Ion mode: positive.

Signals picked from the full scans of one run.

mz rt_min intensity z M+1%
257.979 0.97 1.3e4 - -
255.945 0.97 9.8e3 - -
279.907 0.98 2.8e3 - -
176.037 0.98 4.8e3 - -
275.094 1.00 5.3e3 1 21
234.065 1.00 3.2e3 - -
132.102 1.01 1.7e4 - -
86.096 1.01 8.0e3 - -
300.005 1.01 5.7e3 - -
292.083 1.01 3.4e3 - -
318.018 1.01 3.2e3 - -
233.043 1.01 2.9e3 - -
327.054 1.01 4.7e3 - -
359.042 1.01 4.2e3 - -
88.953 1.02 2.1e4 - -
141.001 1.02 1.8e4 - -
198.941 1.02 1.6e4 - -
77.039 1.02 1.3e4 - -
280.100 1.02 1.2e4 - -
299.047 1.02 1.1e4 - -
88.023 1.02 1.1e4 - -
100.113 1.02 1.0e4 - -
350.836 1.02 9.6e3 - -
231.911 1.02 9.3e3 - -
188.917 1.02 7.8e3 - -
368.846 1.02 7.2e3 - -
428.004 1.02 4.5e3 - -
216.951 1.02 4.0e3 - -
133.103 1.02 3.7e3 - -
135.119 1.02 3.3e3 - -
132.903 1.02 2.9e3 - -
461.807 1.02 2.7e3 - -
101.950 1.02 2.6e3 - -
385.129 1.03 2.7e3 - -
651.108 1.03 2.8e3 1 37
613.158 1.04 9.3e3 - -
345.030 1.04 7.9e3 2 26
236.992 1.04 2.8e3 - -
250.077 1.04 2.7e3 - -
337.042 1.04 2.6e3 2 38
326.057 1.05 1.9e4 2 26
484.116 1.05 4.3e3 1 21
275.987 1.05 2.8e3 - -
318.067 1.05 2.7e3 2 45
241.995 1.07 2.9e3 - -
254.997 1.07 4.5e3 - -
271.916 1.08 3.3e3 - -
272.933 1.09 4.8e3 - -
275.987 1.09 3.1e3 - -
279.910 1.09 2.9e3 - -
195.962 1.09 5.4e3 - -
112.006 1.10 3.1e3 - -
189.006 1.10 2.9e3 - -
216.086 1.11 3.1e3 - -
218.977 1.11 3.0e3 - -
236.992 1.12 3.4e3 - -
111.009 1.12 3.1e3 - -
257.975 1.14 1.4e4 - -
255.000 1.14 4.6e3 - -
156.041 1.17 3.7e3 - -
236.989 1.17 3.3e3 - -
241.156 1.17 3.2e3 - -
275.984 1.18 3.0e3 - -
307.908 1.18 2.8e3 - -
220.169 1.19 3.1e3 - -
282.907 1.19 3.0e3 1 23
282.903 1.19 2.8e3 1 25
158.961 1.20 5.7e3 - -
272.933 1.20 4.8e3 - -
169.046 1.21 5.3e3 - -
344.875 1.21 3.0e3 - -
218.974 1.22 3.1e3 - -
216.089 1.22 2.9e3 - -
241.153 1.22 2.8e3 - -
255.945 1.22 1.2e4 - -
269.106 1.23 3.3e3 - -
236.992 1.23 3.2e3 - -
290.086 1.24 7.7e3 1 14
136.061 1.26 1.2e4 - -
241.999 1.26 3.0e3 - -
255.000 1.27 4.9e3 - -
357.079 1.28 4.1e3 - -
301.076 1.28 2.5e3 - -
218.151 1.29 1.1e4 1 16
204.045 1.29 4.4e3 - -
271.913 1.29 2.9e3 - -
231.907 1.29 4.7e3 - -
218.974 1.29 3.2e3 - -
257.975 1.30 1.4e4 - -
173.001 1.31 4.1e3 - -
279.907 1.31 3.3e3 - -
298.042 1.32 6.0e3 - -
275.984 1.32 3.2e3 - -
216.083 1.32 3.0e3 - -
257.979 1.33 1.4e4 - -
195.959 1.33 5.0e3 - -
274.965 1.35 5.5e3 - -
239.966 1.35 4.8e3 - -
110.008 1.36 1.8e4 - -
272.933 1.36 4.9e3 - -
282.907 1.36 3.1e3 - -
200.995 1.36 3.2e3 - -
325.918 1.37 3.4e3 - -
241.995 1.37 2.9e3 - -
308.954 1.37 4.3e3 - -
289.926 1.38 7.2e3 - -
257.975 1.38 1.4e4 1 20
263.928 1.38 3.5e3 - -
275.987 1.39 3.3e3 - -
258.130 1.42 4.7e3 - -
569.152 1.42 2.5e3 - -
239.969 1.45 3.6e3 - -
309.042 1.45 7.6e3 1 12
518.000 1.45 2.6e3 - -
322.054 1.46 5.0e3 - -
284.099 1.46 1.6e4 - -
372.052 1.46 2.8e3 - -
306.081 1.47 2.1e4 - -
574.161 1.47 1.9e4 1 22
159.027 1.47 1.8e4 - -
237.989 1.47 7.1e3 - -
154.021 1.47 6.3e3 2 18
135.030 1.47 4.7e3 - -
368.052 1.47 4.1e3 - -
518.160 1.47 2.6e3 1 26
429.067 1.48 1.4e4 1 16
638.109 1.48 9.8e3 1 21
370.027 1.48 7.4e3 - -
205.021 1.48 5.9e3 - -
337.061 1.48 5.6e3 1 28
222.040 1.48 5.0e3 - -
422.100 1.48 5.0e3 2 36
229.152 1.48 4.5e3 - -
216.017 1.48 4.1e3 - -
499.988 1.48 3.6e3 - -
501.007 1.48 3.0e3 - -
485.030 1.48 3.0e3 - -
421.024 1.48 2.7e3 - -
371.051 1.48 2.0e4 - -
412.076 1.48 1.9e4 - -
119.035 1.48 1.3e4 - -
621.120 1.48 1.2e4 1 32
193.003 1.48 1.1e4 - -
482.999 1.48 9.8e3 1 19
388.040 1.48 5.7e3 1 18
396.099 1.48 5.1e3 - -
369.011 1.48 5.1e3 - -
234.028 1.48 3.6e3 - -
183.540 1.48 3.5e3 - -
239.009 1.48 3.0e3 - -
163.026 1.48 2.8e3 - -
464.040 1.48 2.7e3 - -
673.084 1.48 2.6e3 1 31
498.969 1.48 2.6e3 - -
355.072 1.48 2.5e3 - -
269.086 1.49 1.1e4 - -
411.054 1.49 2.6e3 - -
543.177 1.49 2.5e3 1 28
258.130 1.51 4.5e3 - -
198.940 1.52 1.3e4 - -
285.104 1.52 1.3e4 - -
299.048 1.52 1.2e4 - -
280.100 1.52 1.0e4 - -
77.038 1.52 1.0e4 - -
231.908 1.52 8.7e3 - -
100.112 1.52 7.7e3 - -
220.874 1.52 6.9e3 - -
216.951 1.52 4.3e3 - -
458.862 1.52 4.0e3 - -
228.936 1.52 3.3e3 - -
275.987 1.54 3.1e3 - -
241.995 1.55 2.7e3 - -
257.979 1.56 1.4e4 - -
236.992 1.57 3.1e3 - -
177.953 1.57 5.1e3 - -
173.001 1.57 3.7e3 - -
272.936 1.59 4.7e3 - -
279.907 1.59 3.1e3 - -
275.984 1.59 3.1e3 - -
216.086 1.60 3.2e3 - -
239.966 1.60 4.7e3 - -
254.997 1.61 5.0e3 - -
298.042 1.62 5.7e3 1 14
275.987 1.63 3.4e3 - -
325.919 1.63 3.4e3 - -
255.000 1.64 4.8e3 - -
145.001 1.64 5.7e3 - -
275.984 1.64 3.4e3 - -
218.974 1.64 2.9e3 - -
239.969 1.65 4.5e3 - -
173.078 1.66 1.7e4 - -
216.083 1.66 3.0e3 - -
308.955 1.68 4.3e3 - -
275.987 1.69 3.6e3 - -
220.169 1.69 3.2e3 - -
258.979 1.70 3.2e3 - -
220.023 1.71 1.5e4 - -
108.536 1.71 5.9e3 - -
338.948 1.71 4.3e3 - -
178.997 1.71 2.5e3 - -
204.045 1.72 5.3e3 1 21
257.979 1.72 1.5e4 - -
254.997 1.72 5.4e3 - -
185.559 1.72 4.9e3 - -
272.936 1.73 5.2e3 - -
147.989 1.73 3.7e3 - -
189.053 1.73 2.7e3 - -
220.166 1.74 2.9e3 - -
172.999 1.74 4.5e3 - -
263.928 1.74 3.4e3 - -
187.056 1.75 1.6e4 1 18
118.122 1.75 1.1e4 - -
247.167 1.75 3.0e3 - -
162.007 1.75 7.3e3 - -
190.004 1.75 2.8e3 - -
274.965 1.76 5.7e3 - -
271.913 1.76 2.9e3 - -
79.018 1.76 1.3e4 - -
275.984 1.76 3.3e3 - -
241.995 1.76 3.2e3 - -
290.944 1.77 1.5e4 - -
160.987 1.77 1.9e4 - -
255.000 1.77 4.8e3 - -
293.072 1.77 3.5e3 1 18
216.086 1.78 2.9e3 - -
250.077 1.78 4.0e3 - -
130.016 1.79 4.5e3 - -
920.270 1.79 5.6e3 2 74
291.964 1.80 4.6e3 - -
271.916 1.81 3.4e3 - -
241.995 1.81 3.0e3 - -
282.907 1.83 3.4e3 - -
216.086 1.83 2.8e3 - -
275.987 1.83 3.4e3 - -
250.077 1.83 2.7e3 - -
301.076 1.84 2.5e3 - -
231.907 1.85 4.5e3 - -
455.176 1.85 3.2e3 - -
504.193 1.86 3.4e3 - -
279.092 1.86 7.3e3 1 18
167.011 1.87 1.2e4 - -
136.061 1.87 8.1e3 - -
275.984 1.87 2.9e3 - -
282.903 1.88 2.6e3 - -
153.040 1.88 4.4e3 - -
438.709 1.88 3.9e3 2 43
247.167 1.89 4.9e3 - -
992.790 1.89 2.9e3 2 63
263.068 1.89 1.8e4 1 12
263.071 1.90 1.8e4 1 12
245.061 1.90 3.4e3 - -
254.161 1.90 4.4e3 - -
118.064 1.91 1.1e4 - -
204.039 1.91 4.9e3 - -
434.212 1.91 4.4e3 2 39
124.086 1.91 4.1e3 - -
234.059 1.91 3.8e3 - -
456.194 1.91 3.0e3 - -
93.070 1.91 2.6e3 - -
95.049 1.91 1.4e4 1 6
333.993 1.91 1.0e4 1 11
149.059 1.91 9.3e3 1 12
267.029 1.91 7.8e3 - -
302.001 1.91 4.6e3 - -
369.112 1.91 4.3e3 - -
102.046 1.91 4.2e3 - -
188.065 1.91 4.0e3 - -
91.054 1.91 3.9e3 - -
352.001 1.91 3.5e3 - -
434.207 1.91 3.5e3 2 49
119.072 1.91 3.5e3 - -
210.051 1.91 2.7e3 - -
992.294 1.92 3.2e3 - -
279.096 1.92 7.7e3 - -
615.307 1.93 2.6e3 1 32
204.045 1.93 4.0e3 - -
320.097 1.93 2.6e3 - -
279.092 1.94 7.3e3 - -
425.545 1.94 2.5e3 - -
367.147 1.94 1.5e4 1 20
417.621 1.94 3.1e3 - -
521.774 1.94 2.8e3 2 99
417.820 1.95 4.4e3 - -
262.083 1.96 4.9e3 - -
418.018 1.96 3.4e3 - -
173.078 1.96 2.5e3 - -
250.093 1.97 2.0e4 - -
240.102 1.97 7.9e3 - -
269.482 1.97 5.9e3 - -
467.748 1.97 4.1e3 2 57
574.126 1.97 6.0e3 1 25
312.169 1.97 4.8e3 3 47
467.743 1.97 4.3e3 2 55
353.196 1.97 3.9e3 2 42
403.717 1.98 1.0e4 2 45
574.132 1.98 6.7e3 - -
312.165 1.98 4.4e3 3 53
306.542 1.98 3.8e3 2 33
350.211 1.98 5.7e3 2 43
341.207 1.98 3.4e3 2 39
263.928 1.99 3.0e3 - -
282.903 2.00 3.4e3 - -
397.170 2.00 1.5e4 1 22
495.255 2.00 3.0e3 1 25
282.907 2.01 3.7e3 1 17
364.875 2.01 5.5e3 - -
88.953 2.02 2.2e4 - -
188.919 2.02 1.0e4 - -
100.112 2.02 7.5e3 - -
177.105 2.02 6.8e3 - -
231.907 2.02 6.7e3 - -
77.038 2.02 6.7e3 - -
491.828 2.02 6.5e3 - -
368.846 2.02 6.3e3 - -
428.005 2.02 3.5e3 - -
361.867 2.02 3.2e3 - -
250.941 2.02 3.1e3 - -
317.054 2.02 2.9e3 - -
446.236 2.02 2.6e3 - -
86.096 2.02 2.6e3 - -
185.022 2.02 1.6e4 - -
182.985 2.02 3.6e3 - -
118.122 2.03 8.1e3 - -
302.675 2.03 2.7e3 2 39
325.920 2.03 2.6e3 - -
271.916 2.05 4.1e3 - -
282.903 2.05 3.7e3 - -
257.975 2.05 1.4e4 - -
167.549 2.05 2.5e3 - -
255.000 2.06 2.8e3 - -
236.073 2.06 6.3e3 - -
389.180 2.07 3.4e3 2 44
564.248 2.07 2.8e3 - -
490.200 2.07 2.6e3 2 47
370.209 2.07 1.3e4 2 35
547.224 2.08 1.1e4 2 49
558.216 2.08 8.6e3 2 53
453.214 2.08 4.9e3 2 49
525.243 2.08 4.4e3 1 25
536.230 2.08 3.6e3 1 21
597.696 2.08 3.2e3 2 47
363.146 2.08 2.7e3 - -
256.951 2.08 2.5e3 - -
434.237 2.08 1.4e4 2 45
289.828 2.08 1.2e4 3 48
453.209 2.08 4.5e3 2 53
425.725 2.08 3.5e3 2 51
284.154 2.08 2.8e3 3 47
600.705 2.08 2.6e3 2 53
345.113 2.09 4.6e3 2 25
139.018 2.09 1.6e4 - -
651.280 2.09 3.4e3 1 33
403.718 2.10 8.2e3 2 45
347.861 2.10 6.2e3 - -
302.192 2.10 2.6e3 - -
271.916 2.11 4.0e3 - -
521.286 2.11 3.3e3 2 53
554.232 2.11 2.7e3 2 57
344.603 2.11 4.5e3 - -
283.651 2.11 4.5e3 - -
195.122 2.11 4.1e3 - -
289.926 2.11 3.9e3 - -
233.077 2.11 2.6e3 - -
298.039 2.12 4.3e3 1 16
375.206 2.12 3.6e3 - -
375.458 2.12 3.1e3 - -
263.928 2.13 2.9e3 - -
156.041 2.13 4.5e3 - -
258.130 2.13 3.4e3 - -
357.076 2.13 2.5e3 1 28
384.113 2.14 7.7e3 1 16
236.989 2.15 3.3e3 - -
494.085 2.15 3.2e3 3 47
257.975 2.15 1.3e4 - -
409.146 2.15 1.0e4 1 16
423.145 2.15 6.3e3 2 50
592.699 2.15 3.5e3 - -
592.899 2.15 3.2e3 - -
275.987 2.15 3.0e3 - -
247.128 2.15 2.7e3 - -
325.666 2.16 1.8e4 2 35
344.639 2.16 6.4e3 2 44
779.333 2.16 5.4e3 1 32
409.642 2.16 3.9e3 2 44
604.766 2.16 3.3e3 2 75
650.325 2.16 2.9e3 - -
390.171 2.16 2.8e3 - -
274.965 2.17 5.8e3 - -
271.913 2.17 4.5e3 - -
506.258 2.17 4.2e3 - -
506.461 2.18 5.7e3 - -
506.661 2.18 4.7e3 - -
632.824 2.18 3.5e3 2 46
632.570 2.18 2.9e3 2 93
422.222 2.18 2.5e3 3 59
272.169 2.18 8.2e3 - -
236.070 2.18 6.0e3 - -
547.215 2.18 3.5e3 2 51
318.165 2.18 3.2e3 - -
365.146 2.18 2.5e3 3 69
